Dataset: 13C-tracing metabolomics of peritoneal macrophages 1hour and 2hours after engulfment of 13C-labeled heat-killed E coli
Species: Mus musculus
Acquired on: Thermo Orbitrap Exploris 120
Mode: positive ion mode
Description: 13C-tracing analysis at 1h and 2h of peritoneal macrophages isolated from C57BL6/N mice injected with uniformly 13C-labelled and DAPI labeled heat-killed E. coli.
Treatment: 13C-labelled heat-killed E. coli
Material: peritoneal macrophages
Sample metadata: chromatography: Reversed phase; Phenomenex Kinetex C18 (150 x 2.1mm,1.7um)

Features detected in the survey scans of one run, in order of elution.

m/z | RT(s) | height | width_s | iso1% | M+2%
117.066 | 125 | 4.7e4 | 5 | - | -
82.048 | 125 | 4.6e4 | 4 | - | -
243.196 | 125 | 4.5e4 | 4 | - | -
125.071 | 125 | 4.2e4 | 2 | - | -
207.174 | 125 | 4.0e4 | 14 | - | -
393.309 | 125 | 2.6e5 | 2 | - | -
225.149 | 125 | 7.3e4 | 2 | - | -
225.196 | 125 | 7.1e4 | 2 | - | -
99.092 | 125 | 6.9e4 | 3 | - | -
741.527 | 125 | 5.5e4 | 7 | - | -
279.157 | 125 | 5.0e4 | 2 | - | -
114.103 | 125 | 4.9e4 | 2 | - | -
211.133 | 125 | 4.0e4 | 1 | - | -
101.108 | 125 | 4.0e4 | 2 | - | -
298.347 | 126 | 3.1e5 | 2 | 17 | -
398.842 | 126 | 8.8e4 | 23 | - | -
727.565 | 126 | 8.3e4 | 7 | - | -
814.559 | 126 | 6.8e4 | 16 | - | -
342.278 | 126 | 5.8e4 | 11 | - | -
741.054 | 126 | 5.2e4 | 14 | - | -
78.505 | 126 | 4.4e4 | 14 | - | -
247.227 | 126 | 4.0e4 | 2 | - | -
858.599 | 126 | 3.9e4 | 2 | - | -
327.008 | 126 | 3.5e5 | 2 | - | -
330.337 | 126 | 1.3e5 | 2 | - | -
199.180 | 126 | 1.1e5 | 2 | - | -
311.185 | 126 | 1.0e5 | 1 | - | -
299.183 | 126 | 6.6e4 | 3 | - | -
774.630 | 126 | 4.3e4 | 7 | - | -
785.653 | 126 | 4.1e4 | 5 | - | -
352.291 | 126 | 6.6e5 | 21 | 50 | -
329.005 | 126 | 3.0e5 | 2 | - | -
814.689 | 126 | 2.2e5 | 22 | 35 | -
102.092 | 126 | 1.7e5 | 76 | - | -
331.002 | 126 | 1.0e5 | 1 | - | -
747.576 | 126 | 8.0e4 | 26 | - | -
793.544 | 126 | 5.6e4 | 4 | - | -
727.544 | 126 | 4.7e4 | 5 | - | -
450.358 | 126 | 4.6e4 | 2 | - | -
83.730 | 126 | 4.2e4 | 17 | - | -
80.618 | 126 | 4.0e4 | 6 | - | -
87.401 | 126 | 3.8e4 | 16 | - | -
744.591 | 126 | 4.2e5 | 21 | - | -
78.175 | 126 | 3.5e5 | 19 | - | -
721.594 | 126 | 3.1e5 | 25 | - | -
78.287 | 126 | 1.4e5 | 19 | - | -
720.545 | 126 | 7.5e4 | 19 | - | -
425.356 | 126 | 4.1e4 | 4 | - | -
834.655 | 126 | 3.8e4 | 4 | - | -
860.616 | 126 | 3.8e4 | 5 | - | -
253.264 | 127 | 1.5e5 | 5 | - | -
444.368 | 127 | 1.5e5 | 2 | 23 | -
209.154 | 127 | 1.2e5 | 2 | - | -
416.396 | 127 | 9.6e4 | 1 | - | -
702.563 | 127 | 5.8e4 | 12 | - | -
133.530 | 127 | 3.9e4 | 1 | - | -
538.387 | 127 | 1.6e5 | 6 | 36 | -
748.614 | 127 | 1.2e5 | 23 | 31 | -
767.435 | 127 | 8.9e4 | 1 | - | -
151.112 | 127 | 7.4e4 | 2 | - | -
422.324 | 127 | 7.1e4 | 2 | - | -
279.232 | 127 | 4.8e4 | 12 | - | -
453.168 | 127 | 7.9e5 | 2 | 26 | -
483.249 | 127 | 2.8e5 | 2 | 31 | -
846.443 | 127 | 1.9e5 | 1 | 44 | -
814.546 | 127 | 1.7e5 | 1 | 55 | -
172.170 | 127 | 1.2e5 | 2 | - | -
499.280 | 127 | 1.2e5 | 2 | - | -
867.373 | 127 | 1.1e5 | 1 | - | -
295.118 | 127 | 9.1e4 | 2 | - | -
119.086 | 127 | 7.9e4 | 2 | - | -
235.133 | 127 | 7.8e4 | 2 | - | -
446.254 | 127 | 7.4e4 | 2 | - | -
135.081 | 127 | 7.0e4 | 3 | - | -
398.311 | 127 | 5.5e4 | 1 | - | -
360.339 | 127 | 5.1e4 | 4 | - | -
462.249 | 127 | 4.8e4 | 1 | - | -
457.205 | 127 | 4.7e4 | 1 | - | -
452.249 | 127 | 4.3e4 | 2 | - | -
149.023 | 127 | 4.1e4 | 1 | - | -
402.358 | 127 | 5.9e5 | 2 | 23 | -
851.398 | 127 | 4.1e5 | 1 | 55 | 20
458.254 | 127 | 3.6e5 | 1 | 22 | -
501.296 | 127 | 2.3e5 | 2 | - | -
281.138 | 127 | 2.2e5 | 2 | - | -
517.291 | 127 | 2.0e5 | 1 | - | -
545.286 | 127 | 1.7e5 | 1 | - | -
473.264 | 127 | 1.5e5 | 1 | - | -
540.307 | 127 | 1.4e5 | 2 | - | -
542.323 | 127 | 1.4e5 | 1 | - | -
271.188 | 127 | 1.3e5 | 2 | - | -
397.201 | 127 | 8.2e4 | 2 | - | -
773.626 | 127 | 7.8e4 | 21 | - | -
554.273 | 127 | 7.4e4 | 2 | - | -
177.127 | 127 | 6.6e4 | 2 | - | -
488.299 | 127 | 4.8e4 | 2 | - | -
154.097 | 127 | 4.4e4 | 2 | - | -
295.190 | 128 | 2.2e5 | 2 | - | -
527.367 | 128 | 1.7e5 | 2 | 38 | -
353.300 | 128 | 1.3e5 | 19 | - | -
529.844 | 128 | 1.0e5 | 2 | - | -
549.380 | 128 | 8.3e4 | 1 | 55 | -
255.196 | 128 | 3.9e4 | 2 | - | -
798.630 | 128 | 6.2e4 | 16 | - | -
99.014 | 128 | 4.9e4 | 5 | - | -
705.581 | 128 | 6.0e5 | 19 | - | -
300.290 | 128 | 2.2e5 | 2 | - | -
286.310 | 128 | 1.9e5 | 4 | 23 | -
505.353 | 128 | 1.9e5 | 2 | 51 | -
184.073 | 128 | 1.3e5 | 19 | - | -
507.831 | 128 | 1.2e5 | 2 | 68 | -
183.174 | 128 | 1.1e5 | 8 | - | -
528.308 | 128 | 7.6e4 | 3 | - | -
263.082 | 128 | 6.7e4 | 2 | - | -
406.840 | 128 | 6.1e4 | 22 | - | -
692.559 | 128 | 6.0e4 | 16 | - | -
502.498 | 128 | 5.5e4 | 17 | - | -
461.327 | 128 | 3.7e5 | 2 | 50 | -
483.340 | 128 | 3.3e5 | 2 | 38 | -
736.577 | 128 | 3.0e5 | 24 | - | -
463.805 | 128 | 2.9e5 | 2 | 48 | -
485.818 | 128 | 1.8e5 | 2 | 62 | -
466.282 | 128 | 9.3e4 | 1 | - | -
793.593 | 128 | 8.7e4 | 13 | - | -
335.306 | 128 | 8.6e4 | 12 | - | -
378.212 | 128 | 6.1e4 | 2 | - | -
373.295 | 128 | 5.1e4 | 2 | - | -
165.164 | 128 | 4.9e4 | 2 | - | -
389.727 | 128 | 4.8e4 | 3 | - | -
821.625 | 128 | 4.0e4 | 9 | - | -
718.539 | 129 | 6.2e5 | 25 | - | -
332.331 | 129 | 5.1e5 | 2 | 24 | -
201.185 | 129 | 3.2e5 | 3 | - | -
770.605 | 129 | 3.0e5 | 20 | - | -
81.395 | 129 | 2.0e5 | 20 | - | -
526.293 | 129 | 1.8e5 | 2 | - | -
700.528 | 129 | 1.6e5 | 18 | - | -
413.287 | 129 | 1.5e5 | 2 | - | -
81.619 | 129 | 1.3e5 | 24 | - | -
370.368 | 129 | 1.3e5 | 2 | - | -
860.594 | 129 | 1.0e5 | 2 | 45 | -
444.269 | 129 | 9.9e4 | 2 | - | -
717.526 | 129 | 9.6e4 | 17 | - | -
813.621 | 129 | 7.2e4 | 19 | - | -
659.482 | 129 | 7.1e4 | 5 | 66 | -
805.557 | 129 | 5.4e4 | 15 | - | -
382.333 | 129 | 5.4e4 | 4 | - | -
741.557 | 129 | 4.4e4 | 7 | - | -
834.527 | 129 | 4.4e4 | 5 | - | -
764.522 | 129 | 4.4e4 | 6 | - | -
740.554 | 129 | 3.8e4 | 4 | - | -
692.523 | 129 | 3.7e4 | 9 | - | -
84.398 | 129 | 3.7e4 | 14 | - | -
439.314 | 129 | 3.9e5 | 2 | 45 | -
419.778 | 129 | 3.1e5 | 2 | 35 | -
441.792 | 129 | 2.8e5 | 2 | 49 | -
137.133 | 129 | 1.3e5 | 2 | - | -
755.572 | 129 | 5.9e4 | 9 | - | -
722.512 | 129 | 5.4e4 | 23 | - | -
661.959 | 129 | 5.2e4 | 2 | - | -
102.034 | 129 | 3.9e4 | 2 | - | -
417.301 | 129 | 2.5e5 | 2 | 49 | -
816.568 | 129 | 2.2e5 | 2 | 45 | 16
750.624 | 129 | 9.9e4 | 22 | - | -
422.256 | 129 | 9.8e4 | 2 | - | -
428.373 | 129 | 9.6e4 | 2 | - | -
821.523 | 129 | 8.4e4 | 2 | 79 | -
468.309 | 129 | 5.3e4 | 1 | - | -
772.542 | 130 | 4.3e5 | 2 | 40 | -
716.523 | 130 | 1.7e5 | 19 | - | -
833.588 | 130 | 1.6e5 | 26 | - | -
397.765 | 130 | 1.5e5 | 2 | 46 | -
777.497 | 130 | 1.3e5 | 2 | 53 | -
250.119 | 130 | 1.3e5 | 1 | - | -
395.288 | 130 | 8.6e4 | 1 | - | -
119.086 | 130 | 7.5e4 | 5 | - | -
400.243 | 130 | 7.3e4 | 1 | - | -
452.374 | 130 | 5.0e4 | 1 | - | -
728.517 | 130 | 7.1e5 | 2 | 41 | -
212.201 | 130 | 2.2e5 | 2 | - | -
414.358 | 130 | 1.3e5 | 2 | - | -
407.848 | 130 | 9.3e4 | 23 | - | -
371.228 | 130 | 5.8e4 | 2 | - | -
344.790 | 130 | 5.6e4 | 14 | - | -
776.558 | 130 | 5.6e4 | 5 | - | -
185.154 | 130 | 4.6e4 | 3 | - | -
684.490 | 130 | 7.7e5 | 2 | 41 | 9
502.293 | 130 | 6.5e5 | 3 | 33 | -
689.445 | 130 | 3.2e5 | 2 | 46 | -
733.472 | 130 | 2.3e5 | 2 | 44 | -
524.275 | 130 | 8.8e4 | 2 | - | -
166.097 | 130 | 5.3e4 | 5 | - | -
96.056 | 130 | 5.0e4 | 3 | - | -
712.521 | 130 | 4.8e4 | 2 | - | -
283.175 | 130 | 8.3e4 | 4 | - | -
372.347 | 130 | 4.5e4 | 2 | - | -
645.419 | 131 | 4.1e5 | 2 | 43 | -
394.277 | 131 | 1.4e5 | 2 | - | -
127.087 | 131 | 6.6e4 | 3 | - | -
327.201 | 131 | 6.6e4 | 4 | - | -
740.047 | 131 | 6.1e4 | 12 | - | -
668.495 | 131 | 4.7e4 | 2 | - | -
601.393 | 131 | 5.5e5 | 2 | 31 | -
718.574 | 131 | 2.0e5 | 17 | - | -
281.295 | 131 | 1.3e5 | 5 | - | -
191.143 | 131 | 1.0e5 | 1 | - | -
110.522 | 131 | 9.6e4 | 1 | - | -
239.149 | 131 | 8.8e4 | 4 | - | -
478.293 | 131 | 8.3e4 | 3 | - | -
624.468 | 131 | 8.2e4 | 2 | - | -
81.595 | 131 | 5.2e4 | 1 | - | -
235.133 | 131 | 5.2e4 | 2 | - | -
66.271 | 131 | 4.9e4 | 2 | - | -
639.947 | 131 | 4.9e4 | 2 | - | -
160.074 | 131 | 4.7e4 | 2 | - | -
811.605 | 131 | 5.5e5 | 24 | - | -
557.366 | 131 | 4.8e5 | 2 | 30 | -
381.330 | 131 | 2.0e5 | 21 | - | -
772.623 | 131 | 1.6e5 | 26 | - | -
288.253 | 131 | 1.5e5 | 1 | - | -
580.443 | 131 | 8.9e4 | 2 | - | -
536.416 | 131 | 7.7e4 | 2 | - | -
440.410 | 131 | 5.8e4 | 1 | - | -
130.098 | 131 | 5.3e4 | 2 | - | -
100.063 | 131 | 5.1e4 | 2 | - | -
508.385 | 131 | 8.0e5 | 2 | 27 | -
110.071 | 131 | 7.4e5 | 2 | - | -
101.071 | 131 | 7.1e5 | 2 | - | -
111.092 | 131 | 6.2e5 | 2 | - | -
97.076 | 131 | 4.7e5 | 2 | - | -
513.340 | 131 | 3.5e5 | 2 | 28 | -
163.098 | 131 | 2.8e5 | 2 | - | -
183.080 | 131 | 2.5e5 | 1 | - | -
122.071 | 131 | 2.5e5 | 2 | - | -
151.098 | 131 | 2.5e5 | 1 | - | -
140.118 | 131 | 1.9e5 | 2 | - | -
797.626 | 131 | 1.6e5 | 33 | - | -
95.061 | 131 | 1.3e5 | 2 | - | -
637.469 | 131 | 1.0e5 | 2 | 66 | -
125.071 | 131 | 9.7e4 | 5 | - | -
117.066 | 131 | 8.2e4 | 3 | - | -
139.098 | 131 | 7.9e4 | 3 | - | -
167.093 | 131 | 7.4e4 | 5 | - | -
142.134 | 131 | 7.4e4 | 3 | - | -
327.271 | 131 | 7.1e4 | 20 | - | -
96.068 | 131 | 7.0e4 | 2 | - | -
492.390 | 131 | 6.8e4 | 2 | - | -
154.097 | 131 | 5.5e4 | 2 | - | -
784.514 | 131 | 4.8e4 | 1 | - | -
797.528 | 131 | 4.3e4 | 5 | - | -
337.235 | 131 | 4.0e4 | 2 | - | -
748.528 | 131 | 4.0e4 | 6 | - | -
464.358 | 132 | 5.7e5 | 2 | 25 | -
469.314 | 132 | 3.2e5 | 2 | 25 | -
420.332 | 132 | 2.9e5 | 2 | 22 | -
381.261 | 132 | 7.6e4 | 3 | - | -
337.105 | 132 | 6.7e4 | 1 | - | -
448.363 | 132 | 5.8e4 | 2 | - | -
353.294 | 132 | 5.2e4 | 4 | - | -
81.731 | 132 | 5.2e4 | 20 | - | -
307.188 | 132 | 2.2e5 | 2 | - | -
401.341 | 132 | 1.4e5 | 4 | 37 | -
376.306 | 132 | 1.4e5 | 2 | - | -
425.288 | 132 | 1.2e5 | 2 | - | -
302.233 | 132 | 9.3e4 | 2 | - | -
368.301 | 132 | 5.9e4 | 1 | - | -
393.740 | 132 | 5.8e4 | 15 | - | -
200.201 | 132 | 4.5e4 | 10 | - | -
227.201 | 132 | 4.4e4 | 3 | - | -
763.604 | 132 | 1.0e5 | 6 | - | -
722.597 | 132 | 8.7e4 | 25 | - | -
249.182 | 132 | 4.2e4 | 5 | - | -
755.540 | 133 | 3.9e5 | 22 | - | -
544.340 | 133 | 2.7e5 | 4 | 30 | -
281.248 | 133 | 1.0e5 | 3 | - | -
568.340 | 133 | 1.0e5 | 3 | - | -
231.232 | 133 | 7.0e4 | 2 | - | -
657.325 | 133 | 5.2e4 | 3 | - | -
816.703 | 133 | 3.7e4 | 6 | - | -
299.258 | 133 | 1.5e5 | 2 | - | -
199.169 | 133 | 8.5e4 | 4 | - | -
727.540 | 133 | 7.2e4 | 8 | - | -
770.061 | 133 | 4.6e4 | 2 | - | -
566.322 | 133 | 4.5e4 | 4 | - | -
369.352 | 133 | 3.9e4 | 5 | - | -
193.122 | 133 | 1.9e5 | 2 | - | -
494.324 | 133 | 7.0e4 | 4 | - | -
850.669 | 133 | 5.5e4 | 8 | - | -
749.618 | 133 | 4.8e4 | 4 | - | -
384.329 | 133 | 4.3e4 | 12 | - | -
680.481 | 133 | 5.6e5 | 9 | 44 | 13
685.436 | 133 | 4.7e5 | 15 | 48 | 13
788.617 | 133 | 3.1e5 | 56 | 50 | 13
664.458 | 133 | 2.4e5 | 10 | 24 | -
110.522 | 133 | 1.5e5 | 2 | - | -
201.185 | 133 | 1.4e5 | 2 | - | -
84.510 | 133 | 1.1e5 | 20 | - | -
149.060 | 133 | 1.0e5 | 2 | - | -
730.540 | 133 | 9.2e4 | 13 | 54 | -
182.009 | 133 | 9.0e4 | 1 | - | -
838.632 | 133 | 7.9e4 | 17 | - | -
401.266 | 133 | 6.1e4 | 4 | - | -
729.562 | 133 | 5.4e4 | 10 | - | -
149.023 | 133 | 4.9e4 | 1 | - | -
279.159 | 133 | 4.8e4 | 2 | - | -
357.803 | 133 | 4.6e4 | 7 | - | -
407.756 | 133 | 4.4e4 | 3 | - | -
726.463 | 133 | 4.3e4 | 2 | - | -
814.558 | 133 | 4.1e4 | 2 | - | -
153.102 | 133 | 4.0e4 | 5 | - | -
794.606 | 134 | 8.5e5 | 22 | 46 | -
778.575 | 134 | 7.9e5 | 23 | 51 | -
754.536 | 134 | 7.4e5 | 26 | - | -
720.591 | 134 | 7.2e5 | 24 | - | -
811.669 | 134 | 4.5e5 | 24 | 53 | -
830.570 | 134 | 4.3e5 | 13 | 52 | -
774.542 | 134 | 2.8e5 | 26 | 50 | -
832.584 | 134 | 2.7e5 | 29 | - | -
530.288 | 134 | 2.6e5 | 2 | 27 | -
812.611 | 134 | 1.9e5 | 21 | - | -
80.504 | 134 | 1.8e5 | 15 | - | -
796.586 | 134 | 1.8e5 | 27 | - | -
615.455 | 134 | 1.4e5 | 4 | 54 | -
817.592 | 134 | 9.6e4 | 23 | - | -
81.507 | 134 | 8.3e4 | 17 | - | -
85.399 | 134 | 5.9e4 | 21 | - | -
178.991 | 134 | 5.2e4 | 4 | - | -
90.067 | 134 | 5.0e4 | 17 | - | -
853.556 | 134 | 3.9e4 | 6 | - | -
301.075 | 134 | 3.9e4 | 2 | - | -
86.509 | 134 | 3.6e4 | 1 | - | -
746.607 | 134 | 7.6e5 | 26 | 52 | -
744.555 | 134 | 4.6e5 | 25 | 53 | -
813.685 | 134 | 4.0e5 | 24 | - | -
719.542 | 134 | 2.8e5 | 21 | - | -
745.594 | 134 | 2.0e5 | 21 | - | -
822.638 | 134 | 1.6e5 | 21 | 67 | -
771.610 | 134 | 1.4e5 | 16 | - | -
742.540 | 134 | 1.3e5 | 12 | 58 | -
743.577 | 134 | 9.2e4 | 31 | - | -
787.669 | 134 | 5.2e4 | 12 | - | -
447.347 | 134 | 4.8e4 | 16 | - | -
342.278 | 134 | 4.7e4 | 1 | - | -
84.621 | 134 | 4.7e4 | 20 | - | -
425.356 | 134 | 4.5e4 | 6 | - | -
295.227 | 134 | 4.0e4 | 3 | - | -
774.630 | 134 | 3.7e4 | 4 | - | -
769.594 | 134 | 6.9e5 | 25 | - | -
663.454 | 134 | 4.9e5 | 13 | - | -
790.575 | 134 | 2.4e5 | 26 | 55 | -
746.570 | 134 | 1.6e5 | 29 | - | -
836.617 | 134 | 1.6e5 | 27 | 57 | -
731.607 | 134 | 1.4e5 | 24 | 49 | -
170.096 | 134 | 1.4e5 | 44 | - | -
520.340 | 134 | 1.2e5 | 2 | - | -
83.618 | 134 | 9.9e4 | 21 | - | -
719.578 | 134 | 9.2e4 | 22 | - | -
357.301 | 134 | 8.8e4 | 11 | - | -
728.559 | 134 | 8.7e4 | 30 | - | -
399.358 | 134 | 8.4e4 | 1 | - | -
80.615 | 134 | 7.9e4 | 13 | - | -
755.577 | 134 | 6.7e4 | 16 | - | -
186.185 | 134 | 5.3e4 | 2 | - | -
836.670 | 134 | 4.5e4 | 5 | - | -
852.552 | 134 | 7.2e4 | 16 | - | -
702.214 | 134 | 6.0e4 | 4 | - | -
814.633 | 134 | 5.4e4 | 21 | - | -
617.933 | 134 | 5.4e4 | 4 | - | -
758.063 | 134 | 5.0e4 | 12 | - | -
199.180 | 134 | 4.8e4 | 5 | - | -
159.969 | 134 | 4.2e4 | 3 | - | -
112.520 | 135 | 1.3e5 | 3 | - | -
706.497 | 135 | 8.3e4 | 11 | - | -
354.285 | 135 | 6.6e4 | 11 | - | -
195.160 | 135 | 5.2e4 | 2 | - | -
382.333 | 135 | 4.3e4 | 5 | - | -
115.050 | 135 | 2.0e5 | 3 | - | -
238.217 | 135 | 1.5e5 | 2 | - | -
406.338 | 135 | 1.4e5 | 21 | - | -
506.288 | 135 | 6.7e4 | 2 | - | -
188.093 | 135 | 4.0e4 | 2 | - | -
335.306 | 135 | 3.9e4 | 1 | - | -
176.106 | 135 | 3.7e4 | 3 | - | -
133.530 | 135 | 4.3e4 | 8 | - | -
165.077 | 135 | 4.2e4 | 2 | - | -
280.097 | 135 | 4.1e4 | 15 | - | -
531.328 | 135 | 4.0e4 | 5 | - | -
834.655 | 135 | 3.6e4 | 13 | - | -
358.368 | 136 | 1.4e5 | 5 | 29 | -
158.986 | 136 | 3.8e4 | 2 | - | -
251.128 | 136 | 1.8e5 | 3 | - | -
110.522 | 136 | 1.7e5 | 4 | - | -
595.920 | 136 | 9.6e4 | 3 | - | -
407.183 | 136 | 7.9e4 | 2 | - | -
118.528 | 136 | 6.2e4 | 12 | - | -
353.801 | 136 | 6.0e4 | 8 | - | -
746.510 | 136 | 4.8e5 | 20 | - | -
593.442 | 136 | 1.3e5 | 3 | 67 | -
797.590 | 136 | 9.7e4 | 20 | - | -
272.222 | 136 | 9.7e4 | 2 | - | -
